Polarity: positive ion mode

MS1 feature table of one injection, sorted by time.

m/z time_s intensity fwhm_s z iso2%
141.952 795 3.2e1 3 - -
341.272 795 1.9e1 4 - -
195.986 795 1.1e1 6 - -
125.971 796 1.4e1 3 - -
143.067 796 1.2e1 6 - -
157.081 797 2.1e1 12 - -
531.373 798 1.7e1 5 - -
156.993 798 1.2e1 7 - -
137.963 799 1.8e1 16 - -
245.883 799 1.4e1 5 - -
182.961 799 4.9e1 14 - -
113.013 799 3.1e1 25 - -
509.278 799 1.1e1 4 - -
100.958 799 9.5e0 6 - -
186.972 800 3.2e1 4 - -
165.989 800 2.3e1 6 - -
144.976 800 1.8e1 4 - -
531.255 800 1.6e1 5 - -
115.963 801 2.5e1 5 - -
138.973 801 1.8e1 5 - -
125.965 801 1.8e1 4 - -
101.508 802 1.5e1 11 - -
153.960 802 1.2e1 5 - -
284.906 802 1.2e1 6 - -
101.010 802 1.1e1 4 - -
140.995 803 3.9e1 13 - -
491.276 803 2.7e1 10 - -
113.963 804 3.0e1 37 - -
473.265 804 1.8e1 3 - -
564.545 804 1.4e1 6 - -
245.873 804 1.4e1 4 - -
114.015 804 1.0e1 3 - -
101.070 804 2.3e1 11 - -
140.956 805 2.0e1 5 - -
117.960 805 1.6e1 4 - -
157.999 807 1.1e1 3 - -
165.986 808 2.1e1 4 - -
141.981 809 4.0e1 7 - -
186.973 809 3.4e1 3 - -
101.005 809 1.0e1 18 - -
112.516 811 3.6e1 49 - -
505.240 811 2.1e1 4 - -
223.990 811 3.2e1 8 - -
340.358 812 2.8e1 3 - -
509.266 812 1.8e1 4 - -
101.507 812 1.5e1 7 - -
313.895 812 1.5e1 3 - -
245.876 812 1.3e1 2 - -
243.886 813 4.1e1 8 - -
113.014 813 2.9e1 9 - -
115.962 813 2.5e1 4 - -
184.983 814 6.4e1 5 - -
145.949 814 2.6e1 6 - -
101.066 814 1.9e1 5 - -
125.963 815 1.3e1 4 - -
156.990 815 1.1e1 6 - -
100.010 815 2.1e1 21 - -
473.263 816 1.4e1 5 - -
337.276 816 1.4e1 2 - -
531.265 816 1.4e1 4 - -
450.414 818 1.0e1 5 - -
154.964 818 2.3e1 6 - -
111.518 819 5.6e1 45 - -
144.981 820 1.7e1 9 - -
145.954 820 3.4e1 15 - -
128.948 821 1.4e1 3 - -
143.959 821 6.7e1 9 - -
158.962 821 2.9e1 5 - -
137.960 821 1.4e1 8 - -
223.986 822 3.3e1 15 - -
117.957 822 9.4e0 6 - -
158.959 822 2.5e1 5 - -
110.017 823 2.2e1 13 - -
525.366 823 1.1e1 5 - -
522.500 823 1.0e1 3 - -
101.960 823 1.0e1 3 - -
157.087 824 1.9e1 5 - -
465.246 824 1.3e1 5 - -
438.391 824 1.0e1 3 - -
540.542 825 1.2e1 5 - -
429.305 826 1.2e1 4 - -
452.417 826 1.1e1 5 - -
524.361 827 2.9e1 8 - -
145.950 827 2.5e1 9 - -
284.907 827 1.8e1 5 - -
618.580 827 1.1e1 4 - -
141.956 827 2.9e1 3 - -
101.509 827 1.0e1 6 - -
223.990 828 3.2e1 5 - -
141.986 828 3.8e1 4 - -
138.973 829 2.2e1 7 - -
101.072 829 1.9e1 5 - -
154.963 829 1.5e1 4 - -
311.253 829 2.6e1 6 - -
385.289 829 1.3e1 5 - -
111.520 830 5.0e1 4 - -
182.965 830 4.6e1 5 - -
140.993 831 4.7e1 8 - -
552.548 831 1.0e1 6 - -
399.304 832 2.0e1 3 - -
186.976 832 4.1e1 16 - -
145.954 832 3.3e1 18 - -
128.953 833 1.1e1 7 - -
157.081 833 2.2e1 10 - -
245.877 834 2.5e1 4 - -
137.959 834 1.2e1 6 - -
590.544 834 1.3e1 5 1 -
143.065 835 1.3e1 6 - -
165.984 835 2.8e1 10 - -
100.013 835 1.8e1 4 - -
100.010 836 1.9e1 13 - -
593.581 836 9.9e0 3 - -
113.013 837 3.7e1 31 - -
245.886 837 2.2e1 5 - -
606.606 837 1.0e1 6 - -
617.418 838 2.2e1 4 - -
128.946 838 1.2e1 5 - -
178.990 838 1.1e1 5 - -
115.962 838 3.5e1 17 - -
619.426 839 1.8e1 4 - -
140.948 839 1.0e1 4 - -
599.398 839 2.0e1 6 - -
438.400 839 1.5e1 5 - -
622.625 839 1.2e1 6 - -
182.960 840 5.8e1 16 - -
599.409 840 2.1e1 6 - -
100.959 840 9.1e0 3 - -
115.966 840 2.9e1 12 - -
138.973 841 1.6e1 7 - -
562.533 842 1.2e1 7 - -
125.967 842 1.0e1 7 - -
526.482 842 1.5e1 4 - -
258.905 842 1.0e1 4 - -
101.066 843 2.3e1 6 - -
480.444 843 1.2e1 6 - -
100.955 843 1.2e1 6 - -
154.962 843 1.5e1 19 - -
101.007 843 1.3e1 12 - -
140.995 844 4.1e1 5 - -
223.985 844 3.2e1 4 - -
113.963 844 1.7e1 5 - -
256.913 844 1.5e1 3 - -
454.433 844 1.4e1 7 - -
632.592 844 1.3e1 5 - -
490.438 844 1.0e1 4 - -
144.986 845 1.0e1 5 - -
184.983 845 6.6e1 22 - -
137.963 846 1.4e1 5 - -
141.958 846 2.9e1 4 - -
114.015 846 1.2e1 7 - -
427.369 847 1.2e1 3 - -
124.957 847 9.1e0 9 - -
578.558 847 1.8e1 4 - -
101.506 847 1.5e1 10 - -
143.066 847 1.4e1 4 - -
465.259 848 5.8e1 6 - -
145.956 848 2.9e1 4 - -
438.414 848 1.7e1 5 - -
141.951 848 2.5e1 5 - -
443.324 849 2.3e1 6 - -
335.143 849 1.5e1 10 - -
141.982 849 4.4e1 5 - -
112.514 849 3.1e1 9 - -
466.443 849 1.5e1 5 - -
101.503 850 1.5e1 5 - -
622.621 850 9.1e0 4 - -
186.976 850 3.3e1 7 - -
115.965 850 2.7e1 14 - -
101.070 850 2.3e1 30 - -
311.257 850 1.9e1 4 - -
438.389 850 1.0e1 4 - -
184.982 851 6.7e1 6 - -
138.977 851 1.7e1 3 - -
620.605 851 1.4e1 4 - -
588.536 851 1.4e1 3 - -
110.015 851 2.3e1 13 - -
271.088 851 1.7e1 2 - -
443.316 851 1.7e1 4 - -
483.268 851 1.3e1 6 - -
165.989 852 1.9e1 6 - -
100.006 852 1.8e1 6 - -
417.245 852 9.1e0 4 - -
157.082 852 2.7e1 10 - -
101.068 853 2.5e1 8 - -
578.546 853 1.6e1 5 - -
522.494 853 1.4e1 3 - -
335.255 853 1.4e1 4 - -
574.506 853 1.4e1 4 - -
497.305 853 2.7e1 7 - -
448.255 853 2.6e1 5 - -
110.017 853 2.3e1 18 - -
137.961 853 1.3e1 4 - -
570.454 853 1.1e1 5 - -
532.406 854 5.1e1 5 - -
443.333 854 1.7e1 4 - -
602.549 854 1.4e1 7 - -
182.960 854 5.0e1 6 - -
466.430 854 2.0e1 9 - -
384.191 855 2.5e1 4 - -
142.989 855 2.4e1 6 - -
